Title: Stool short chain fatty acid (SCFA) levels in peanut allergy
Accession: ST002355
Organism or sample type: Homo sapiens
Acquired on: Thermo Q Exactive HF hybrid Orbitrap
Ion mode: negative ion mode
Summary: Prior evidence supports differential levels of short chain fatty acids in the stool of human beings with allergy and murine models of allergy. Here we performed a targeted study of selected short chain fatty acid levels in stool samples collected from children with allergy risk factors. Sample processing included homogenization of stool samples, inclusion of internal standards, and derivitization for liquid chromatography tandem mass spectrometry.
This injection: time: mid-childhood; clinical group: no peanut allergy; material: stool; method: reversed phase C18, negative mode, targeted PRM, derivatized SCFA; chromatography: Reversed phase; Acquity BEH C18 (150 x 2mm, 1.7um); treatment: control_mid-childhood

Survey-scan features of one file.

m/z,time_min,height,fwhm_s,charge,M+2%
168.8351,7.11,6.1e3,14,-,-
209.9185,7.12,7.1e3,6,-,-
185.9150,7.12,5.9e3,6,-,-
259.9088,7.12,5.8e3,6,-,-
379.0317,7.13,5.8e3,2,-,-
257.1389,7.13,1.9e4,3,-,-
166.9421,7.13,6.2e3,4,-,-
160.9141,7.14,1.5e4,4,-,-
189.8696,7.14,7.6e3,18,-,-
312.1715,7.14,6.2e3,2,-,-
159.8926,7.14,7.5e3,8,-,-
243.0491,7.14,7.3e3,11,-,-
151.0388,7.14,6.6e3,9,-,-
297.1338,7.14,5.9e3,9,-,-
173.1172,7.15,6.6e3,13,-,-
315.8633,7.15,6.6e3,10,-,-
362.1466,7.16,9.0e3,4,-,-
437.8478,7.17,7.0e3,8,-,-
344.1613,7.17,6.8e3,5,-,-
343.8930,7.17,6.1e3,9,-,-
233.9174,7.17,6.0e3,3,-,-
254.9051,7.17,9.2e3,16,-,-
187.0133,7.17,7.4e3,21,-,-
235.8602,7.17,6.6e3,5,-,-
373.1321,7.17,5.9e3,3,-,-
174.9131,7.18,1.5e4,9,-,-
180.9286,7.18,1.0e4,4,-,-
207.9752,7.18,5.7e3,5,-,-
355.1217,7.18,6.7e3,9,-,-
160.9140,7.19,1.4e4,1,-,-
266.9940,7.19,7.8e3,53,-,-
312.1716,7.19,6.0e3,2,-,-
318.9516,7.19,5.8e3,6,-,-
180.0403,7.19,1.8e4,3,-,-
341.0885,7.19,6.7e3,2,-,-
369.8604,7.19,5.9e3,4,-,-
285.1339,7.20,7.0e3,3,-,-
213.1123,7.20,6.6e3,4,-,-
185.9150,7.20,6.3e3,6,-,-
344.1249,7.21,1.1e4,31,-,-
233.9462,7.21,8.4e3,43,-,-
165.9295,7.21,6.2e3,5,-,-
174.9961,7.21,1.8e4,22,-,-
160.9140,7.21,1.3e4,2,-,-
249.9182,7.21,6.4e3,7,-,-
166.9421,7.21,6.4e3,3,-,-
366.9300,7.22,6.5e3,4,-,-
424.9111,7.22,6.1e3,10,-,-
198.0783,7.22,6.1e3,3,-,-
162.0839,7.23,1.8e4,3,-,-
317.0885,7.23,1.2e4,3,-,-
411.8542,7.23,7.7e3,9,-,-
295.8812,7.23,7.6e3,4,-,-
196.9209,7.23,6.9e3,5,-,-
230.0719,7.24,1.5e4,3,-,-
365.8884,7.24,9.9e3,51,-,-
186.1125,7.24,6.4e3,21,-,-
240.9241,7.24,6.3e3,4,-,-
288.9141,7.24,7.9e3,56,-,-
181.9308,7.24,7.0e3,10,-,-
283.0641,7.24,6.4e3,24,-,-
444.8905,7.24,6.2e3,6,-,-
209.1849,7.24,6.0e3,2,-,-
177.9045,7.25,9.2e3,57,-,-
176.8830,7.25,6.8e3,7,-,-
213.0372,7.25,6.4e3,2,-,-
267.8864,7.25,6.8e3,9,-,-
164.0453,7.25,6.6e3,5,-,-
160.9140,7.26,1.3e4,3,-,-
276.0992,7.26,6.3e3,1,-,-
170.8321,7.27,9.4e3,57,-,-
351.9005,7.27,7.4e3,46,-,-
172.8668,7.27,6.0e3,2,-,-
214.1440,7.27,1.5e4,12,-,-
369.1372,7.27,8.9e3,13,-,-
345.1702,7.28,7.0e3,7,-,-
182.0639,7.28,1.8e4,3,-,-
237.8969,7.28,8.0e3,22,-,-
230.1108,7.28,7.5e3,1,-,-
279.9541,7.28,5.8e3,4,-,-
267.8475,7.28,1.3e4,68,-,-
297.1339,7.28,9.0e3,26,-,-
373.9045,7.28,6.9e3,17,-,-
324.9420,7.28,5.8e3,3,-,-
187.9408,7.30,6.8e3,16,-,-
364.9660,7.30,1.3e4,4,-,-
310.1564,7.30,8.0e3,4,-,-
362.9682,7.31,2.0e4,4,-,-
397.1296,7.31,1.6e4,14,-,-
160.9141,7.31,1.4e4,3,-,-
154.9453,7.31,1.0e4,35,-,-
267.0750,7.31,7.2e3,2,-,-
387.8757,7.31,6.1e3,25,-,-
334.0652,7.31,1.8e4,3,-,-
179.0451,7.31,1.1e4,3,-,-
345.8636,7.31,6.6e3,3,-,-
175.0600,7.31,6.3e3,2,-,-
385.0489,7.31,5.8e3,4,-,-
180.9292,7.31,9.9e3,6,-,-
311.0954,7.31,9.8e3,16,-,-
